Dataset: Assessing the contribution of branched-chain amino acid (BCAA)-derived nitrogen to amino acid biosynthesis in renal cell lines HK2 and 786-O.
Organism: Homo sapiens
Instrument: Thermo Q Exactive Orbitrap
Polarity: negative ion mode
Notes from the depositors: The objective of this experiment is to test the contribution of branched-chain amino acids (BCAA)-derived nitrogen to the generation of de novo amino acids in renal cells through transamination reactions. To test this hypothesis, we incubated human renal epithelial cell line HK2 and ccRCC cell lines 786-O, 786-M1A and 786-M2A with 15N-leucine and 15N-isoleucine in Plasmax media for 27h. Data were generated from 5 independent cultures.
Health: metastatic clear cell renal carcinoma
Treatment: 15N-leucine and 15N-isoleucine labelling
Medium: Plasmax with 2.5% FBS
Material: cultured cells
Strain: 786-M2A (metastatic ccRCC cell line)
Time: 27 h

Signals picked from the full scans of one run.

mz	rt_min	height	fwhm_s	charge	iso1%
124.122	5.86	7.8e6	24	-	-
143.107	5.86	1.2e6	34	-	-
94.980	5.88	5.0e6	5	-	-
91.022	5.90	2.7e6	69	-	-
132.868	5.97	5.2e6	10	-	-
96.970	5.97	4.2e6	9	-	-
169.834	6.03	3.8e6	34	-	-
167.836	6.03	3.0e6	35	-	-
171.831	6.03	1.7e6	35	-	-
96.970	6.07	6.8e6	6	-	-
132.868	6.09	7.0e6	8	-	-
134.865	6.09	6.5e6	44	-	-
136.863	6.09	2.1e6	61	-	-
187.037	6.09	1.7e6	18	1	6
92.928	6.13	1.2e6	8	-	-
135.030	6.16	1.8e6	15	-	-
132.868	6.20	6.8e6	6	-	-
136.891	6.22	1.0e6	10	-	-
96.970	6.24	1.0e7	10	-	-
115.076	6.24	2.1e6	33	-	-
94.925	6.26	1.2e6	16	-	-
114.056	6.28	9.7e6	21	1	6
115.053	6.28	9.9e5	15	1	6
136.891	6.32	1.2e6	11	-	-
92.928	6.34	2.1e6	12	-	-
94.925	6.34	1.5e6	5	-	-
132.868	6.36	6.6e6	7	-	-
96.970	6.40	1.3e7	7	-	-
237.124	6.43	3.5e6	35	1	14
273.101	6.45	1.0e6	30	1	16
94.925	6.47	2.9e6	7	-	-
92.928	6.49	4.4e6	5	-	-
135.030	6.51	2.3e6	28	1	5
208.934	6.53	2.9e7	16	1	0
209.934	6.53	3.1e6	16	1	10
288.908	6.53	2.9e6	19	-	-
215.041	6.53	1.0e6	11	1	6
286.911	6.55	6.4e6	20	-	-
336.898	6.55	1.2e6	23	1	25
96.970	6.57	1.5e7	14	-	-
172.957	6.57	2.1e6	19	-	-
92.928	6.59	6.9e6	6	-	-
232.924	6.59	2.6e6	32	-	-
94.925	6.61	5.1e6	9	-	-
312.908	6.61	2.8e6	45	1	26
96.922	6.61	1.0e6	28	-	-
96.970	6.70	1.6e7	10	-	-
132.868	6.72	4.6e6	14	-	-
252.941	6.76	1.1e6	41	-	-
330.918	6.78	3.2e6	41	1	23
198.954	6.78	1.5e6	40	-	-
98.967	6.83	6.2e6	44	-	-
283.029	6.93	1.1e6	32	1	6
98.967	6.98	6.4e6	5	-	-
96.970	7.04	1.7e7	33	1	1
196.074	7.13	7.0e6	14	1	9
92.928	7.13	6.6e6	8	-	-
146.082	7.13	5.0e6	13	1	6
94.925	7.13	4.7e6	22	-	-
172.957	7.15	1.8e6	13	-	-
391.025	7.15	1.5e6	6	-	-
157.036	7.15	1.4e6	6	1	5
208.934	7.17	2.4e7	8	1	0
215.032	7.17	1.1e7	34	1	6
112.017	7.17	4.2e6	11	1	4
288.908	7.17	2.7e6	8	1	1
209.934	7.17	2.3e6	8	1	10
115.076	7.17	1.9e6	8	-	-
287.052	7.19	8.6e7	10	1	7
288.048	7.19	2.1e7	11	1	9
111.020	7.19	1.5e7	11	1	5
132.868	7.19	6.1e6	20	-	-
243.062	7.19	2.1e6	11	1	13
143.107	7.21	1.2e6	37	-	-
136.891	7.21	9.7e5	15	-	-
87.045	7.23	1.5e6	16	-	-
134.894	7.25	3.4e6	25	-	-
135.030	7.25	2.3e6	9	1	5
132.868	7.27	6.9e6	8	-	-
180.066	7.27	3.1e6	20	-	-
136.891	7.27	1.2e6	6	-	-
167.021	7.32	2.2e6	6	-	-
222.098	7.32	1.3e6	19	1	8
91.022	7.34	2.7e6	20	-	-
94.980	7.40	5.3e6	22	-	-
171.831	7.40	2.4e6	26	-	-
167.021	7.42	9.8e6	6	-	-
169.834	7.42	5.1e6	26	-	-
167.836	7.42	3.8e6	27	-	-
91.022	7.42	2.8e6	8	-	-
157.123	7.47	1.1e6	219	-	-
167.021	7.53	1.3e7	9	1	5
87.045	7.55	1.7e6	57	-	-
182.031	7.55	1.0e6	18	1	6
94.980	7.57	5.5e6	10	-	-
91.022	7.57	2.8e6	10	-	-
143.107	7.57	1.4e6	26	-	-
93.034	7.72	2.1e6	94	-	-
217.048	7.74	6.5e6	25	1	7
102.056	7.77	1.0e6	25	1	5
94.980	7.79	6.0e6	11	-	-
181.071	7.79	4.7e6	28	1	7
91.022	7.83	2.8e6	16	-	-
143.107	7.83	1.3e6	24	-	-
94.980	7.98	6.2e6	14	-	-
245.043	8.06	4.8e6	20	1	7
91.022	8.10	2.8e6	25	-	-
94.980	8.31	6.6e6	13	-	-
172.957	8.31	4.2e6	41	-	-
143.107	8.34	1.2e6	8	-	-
87.045	8.40	1.7e6	28	-	-
94.980	8.42	6.8e6	6	-	-
195.050	8.44	1.7e6	27	1	7
143.107	8.48	1.2e6	22	-	-
166.054	8.57	1.8e6	202	-	-
94.980	8.61	6.7e6	13	-	-
172.957	8.61	3.5e6	8	-	-
100.985	8.61	1.3e6	105	-	-
298.114	8.78	8.7e6	15	1	11
215.032	8.82	1.5e7	5	1	7
96.970	8.82	3.1e6	5	-	-
132.867	8.82	2.4e6	5	-	-
208.934	8.82	2.0e6	5	-	-
123.902	8.82	1.8e6	88	-	-
183.082	8.82	1.8e6	5	-	-
134.865	8.82	1.7e6	5	-	-
134.894	8.82	1.6e6	5	-	-
98.967	8.82	1.2e6	5	-	-
87.045	8.84	1.7e6	14	-	-
143.107	8.84	1.3e6	6	-	-
118.051	8.86	1.5e7	19	1	4
126.003	8.86	2.4e6	5	-	-
93.034	8.86	2.1e6	21	-	-
292.016	8.86	1.5e6	15	-	-
115.076	8.91	2.5e6	141	-	-
124.007	8.95	1.0e8	8	-	-
87.045	8.97	1.8e6	8	-	-
124.007	9.01	1.1e8	14	1	0
297.972	9.01	2.7e6	22	-	-
249.021	9.01	2.7e6	14	1	4
91.022	9.03	2.9e6	64	1	3
125.010	9.03	2.4e6	20	-	-
304.070	9.11	5.0e6	27	1	10
271.003	9.11	3.8e6	23	-	-
100.985	9.11	1.3e6	12	-	-
87.045	9.16	1.7e6	9	-	-
94.980	9.20	7.2e6	9	-	-
143.107	9.22	1.3e6	28	-	-
242.051	9.24	1.2e6	57	1	9
94.980	9.28	7.3e6	5	-	-
88.040	9.28	3.0e6	5	-	-
179.056	9.28	1.0e6	24	1	6
194.905	9.31	1.2e6	24	-	-
94.980	9.35	8.5e6	5	-	-
172.957	9.35	5.9e6	19	-	-
130.051	9.35	1.5e6	19	1	7
154.947	9.35	1.2e6	19	-	-
88.040	9.37	1.1e7	8	1	3
93.034	9.39	2.1e6	25	-	-
334.125	9.43	2.1e6	15	1	13
157.123	9.45	1.1e6	33	-	-
88.040	9.47	1.1e7	11	1	4
152.044	9.47	1.1e6	19	1	4
130.062	9.49	7.4e6	15	1	5
101.061	9.49	3.0e6	200	-	-
283.113	9.49	1.7e6	15	1	8
154.062	9.52	3.9e7	25	1	7
171.006	9.52	1.9e7	7	-	-
307.113	9.52	1.0e6	18	1	10
387.164	9.54	2.9e6	14	1	13
123.902	9.54	2.2e6	88	-	-
288.119	9.56	2.6e6	16	1	9
318.095	9.60	3.6e7	18	1	10
171.006	9.60	2.2e7	11	1	3
256.095	9.60	5.0e6	16	1	8
197.021	9.60	4.0e6	16	1	6
192.988	9.62	1.3e6	19	-	-
226.048	9.62	1.3e6	18	1	9
87.045	9.66	1.9e6	58	-	-
143.107	9.66	1.4e6	29	-	-
94.980	9.68	8.5e6	9	-	-
115.076	9.68	2.5e6	68	-	-
108.012	9.70	1.1e6	14	-	-
132.867	9.73	1.5e6	7	-	-
215.032	9.73	1.1e6	5	1	9
172.957	9.77	6.1e6	8	-	-
94.980	9.81	8.9e6	6	-	-
93.034	9.81	2.0e6	9	-	-
94.980	9.87	8.7e6	6	-	-
172.957	9.89	7.0e6	16	-	-
154.947	9.91	1.4e6	35	-	-
94.980	9.96	8.5e6	18	-	-
93.034	9.96	1.9e6	8	-	-
91.022	10.00	2.9e6	10	-	-
145.061	10.06	4.4e7	15	1	0
131.046	10.06	3.6e6	6	-	-
146.065	10.06	2.5e6	15	1	2
319.026	10.06	2.3e6	15	-	-
127.051	10.06	2.1e6	13	1	6
313.112	10.08	2.5e6	13	1	11
167.043	10.08	1.5e6	19	1	6
128.035	10.08	1.1e6	15	1	6
172.957	10.15	5.5e6	5	-	-
131.046	10.15	4.7e6	10	1	5
143.107	10.25	1.3e6	41	-	-
172.957	10.27	7.0e6	8	-	-
100.985	10.27	1.6e6	72	-	-
161.045	10.36	9.0e6	8	1	7
172.957	10.36	7.8e6	5	-	-
232.924	10.36	1.8e6	19	-	-
194.905	10.36	1.7e6	43	-	-
94.980	10.38	8.1e6	35	-	-
91.022	10.40	2.9e6	20	-	-
104.035	10.42	1.2e6	12	-	-
218.066	10.46	4.4e6	7	1	10
219.064	10.46	1.2e6	7	-	-
328.058	10.50	3.1e6	16	1	6
91.022	10.50	3.0e6	5	-	-
152.534	10.50	2.4e6	14	2	10
121.029	10.50	1.0e6	44	1	11
306.076	10.52	2.0e8	15	-	-
307.072	10.52	4.8e7	15	1	3
308.072	10.52	6.4e6	15	1	17
613.160	10.52	2.6e6	10	-	-
614.158	10.52	1.7e6	10	1	39
272.088	10.52	1.6e6	15	-	-
148.046	10.54	3.7e6	6	-	-
306.094	10.56	1.4e6	14	-	-
306.091	10.56	1.2e6	12	-	-
146.050	10.56	1.2e6	6	1	19
189.053	10.56	1.1e6	14	-	-
188.056	10.58	4.1e6	15	1	8
93.034	10.58	2.2e6	59	-	-
147.042	10.60	9.4e7	7	1	5
146.045	10.63	3.6e8	10	1	5
128.035	10.63	2.9e7	14	1	6
102.056	10.63	2.6e7	14	1	5
129.032	10.63	7.7e6	10	1	6
103.053	10.63	7.0e6	14	1	5
168.027	10.65	6.2e6	15	1	6
315.080	10.65	3.4e6	13	-	-
316.077	10.65	1.8e6	13	1	12
169.024	10.65	1.8e6	15	-	-
146.063	10.69	1.0e6	18	-	-
662.101	10.71	8.7e6	13	1	38
540.053	10.71	2.9e6	13	1	27
146.052	10.73	1.3e6	18	-	-
100.985	10.73	1.2e6	10	-	-
214.048	10.75	2.6e7	11	1	5
87.045	10.75	1.8e6	15	-	-
101.061	10.77	2.9e6	78	-	-
115.076	10.84	2.5e6	54	-	-
91.022	10.86	3.0e6	29	-	-
100.985	10.88	1.7e6	9	-	-
157.123	10.90	1.1e6	78	-	-
175.037	10.92	1.8e6	10	1	7
154.012	10.92	1.5e6	6	-	-
123.902	10.92	1.4e6	23	-	-
132.030	10.94	7.5e7	13	1	4
133.027	10.94	1.9e7	13	1	5
174.040	10.94	8.8e6	10	1	6
88.040	10.94	2.5e6	14	1	4
287.049	10.94	1.5e6	11	1	6
115.003	10.94	1.5e6	9	1	7
174.088	10.98	2.0e6	15	1	7
131.082	10.98	1.5e6	15	1	5
90.971	11.00	1.1e6	5	-	-
172.957	11.02	2.5e6	6	-	-
102.056	11.02	1.6e6	18	-	-
165.019	11.02	1.2e6	62	1	10
91.022	11.05	3.0e6	11	-	-
87.045	11.15	1.6e6	28	-	-
172.957	11.17	8.1e6	9	-	-
157.123	11.17	1.1e6	5	-	-
91.022	11.22	2.7e6	9	-	-
94.980	11.24	9.4e6	13	-	-
172.957	11.26	1.0e7	16	-	-
90.971	11.26	1.2e6	18	-	-
244.059	11.28	1.1e6	24	-	-
173.957	11.28	1.0e6	24	-	-
154.947	11.30	1.9e6	16	-	-
123.902	11.30	1.0e6	14	-	-
94.980	11.32	1.0e7	22	-	-
117.019	11.32	1.6e6	13	1	5
90.971	11.36	1.3e6	9	-	-
116.928	11.38	1.4e6	21	-	-
143.107	11.38	1.2e6	8	-	-
157.123	11.38	1.0e6	33	-	-
147.029	11.40	1.5e7	13	1	0
129.019	11.40	2.4e6	11	1	5
87.045	11.45	1.6e6	6	-	-
143.107	11.49	1.3e6	15	-	-
145.014	11.51	3.0e7	13	1	6
87.045	11.51	1.6e6	7	-	-
242.051	11.53	1.5e6	17	1	7
179.056	11.55	4.6e7	14	1	7
101.024	11.55	8.1e6	14	1	5
359.119	11.55	3.8e6	10	1	13
96.969	11.55	1.7e6	11	-	-
161.045	11.55	1.6e6	15	1	7
215.032	11.59	1.4e6	13	1	7
172.957	11.61	5.5e6	9	-	-
96.969	11.61	1.4e6	6	-	-
606.074	11.64	1.3e7	11	1	32
132.030	11.64	1.1e6	9	-	-
302.533	11.66	1.4e6	10	2	24
628.056	11.66	1.2e6	11	1	35
154.947	11.74	1.6e6	36	-	-
172.957	11.76	8.1e6	16	-	-
232.924	11.76	1.8e6	20	-	-
94.980	11.78	9.0e6	41	-	-
143.107	11.78	1.2e6	17	-	-
194.905	11.80	3.7e6	27	-	-
116.928	11.80	1.8e6	19	-	-
115.076	11.91	2.3e6	27	-	-
333.059	11.91	1.2e6	10	1	12
157.123	11.93	1.0e6	51	-	-
100.985	11.95	1.9e6	72	-	-
90.971	11.97	1.7e6	27	-	-
133.010	11.97	1.6e6	8	-	-
133.008	11.97	1.2e6	9	-	-
115.003	12.00	1.5e7	11	1	4
93.034	12.00	2.2e6	63	-	-
89.024	12.00	1.1e6	11	-	-
133.014	12.02	2.0e8	11	1	5
96.969	12.02	6.2e6	4	-	-
275.021	12.06	1.0e6	8	1	10
91.022	12.08	3.0e6	9	-	-
87.045	12.10	1.7e6	13	1	6
100.985	12.10	1.5e6	6	-	-
230.990	12.10	1.4e6	10	1	4
96.960	12.12	6.9e6	4	-	-
118.951	12.12	1.2e6	9	-	-
174.946	12.18	5.4e6	13	-	-
254.913	12.21	4.7e6	20	-	-
216.928	12.21	2.9e6	32	-	-
118.951	12.21	1.2e6	19	-	-
314.880	12.21	1.1e6	20	-	-
91.022	12.23	2.8e6	6	-	-
115.076	12.23	2.3e6	27	-	-
390.900	12.23	1.7e6	28	-	-
314.905	12.23	1.7e6	32	-	-
87.045	12.23	1.7e6	12	-	-
412.882	12.23	1.3e6	34	-	-
96.969	12.25	9.9e7	9	-	-
194.946	12.25	5.3e7	29	1	0
176.935	12.25	2.7e7	29	1	0
292.923	12.25	1.4e7	32	-	-
512.822	12.25	1.6e6	22	1	7
414.845	12.25	1.4e6	19	1	6
158.925	12.25	1.3e6	23	-	-
152.927	12.25	1.1e6	54	-	-
78.959	12.27	7.2e6	9	-	-
334.879	12.27	1.8e6	22	-	-
236.902	12.27	1.1e6	19	-	-
78.959	12.31	7.1e6	5	-	-
91.022	12.31	3.0e6	5	-	-
426.022	12.33	1.3e6	32	-	-
174.946	12.36	5.3e6	10	-	-
96.969	12.38	9.6e7	19	-	-
168.990	12.38	1.6e6	14	1	4
96.960	12.42	1.3e7	10	-	-
87.045	12.42	1.6e6	8	-	-
91.022	12.44	2.9e6	26	-	-
143.107	12.44	1.3e6	19	-	-
565.047	12.46	9.3e6	11	1	28
196.894	12.50	3.5e7	5	-	-
146.045	12.50	5.9e6	5	-	-
178.884	12.50	4.8e6	5	-	-
197.894	12.50	4.0e6	5	1	13
100.985	12.50	2.8e6	25	-	-
118.951	12.50	1.9e6	15	-	-
116.928	12.50	1.9e6	5	-	-
90.971	12.50	1.7e6	37	-	-
194.900	12.50	1.7e6	39	-	-
198.893	12.50	1.1e6	5	-	-
136.962	12.50	1.0e6	43	-	-
78.959	12.57	4.8e6	11	-	-
87.045	12.57	1.6e6	8	-	-
96.969	12.63	6.3e7	10	-	-
87.045	12.65	1.7e6	11	-	-
96.960	12.69	1.4e7	18	-	-
143.107	12.69	1.3e6	6	-	-
93.034	12.71	2.0e6	19	-	-
78.959	12.73	3.4e6	16	-	-
157.123	12.73	1.1e6	44	-	-
96.960	12.75	1.5e7	14	-	-
194.937	12.75	3.9e6	49	-	-
91.022	12.75	3.0e6	13	-	-
174.946	12.75	2.3e6	21	-	-
100.985	12.78	1.8e6	15	-	-
259.022	12.78	1.5e6	11	1	7
90.971	12.78	1.4e6	8	-	-
96.969	12.80	4.1e7	6	-	-
115.076	12.86	2.4e6	28	-	-
96.960	12.90	9.1e6	8	-	-
96.969	12.99	2.7e7	16	-	-
184.985	13.03	2.4e6	23	1	4
91.022	13.05	2.8e6	25	-	-
93.034	13.05	1.9e6	15	-	-
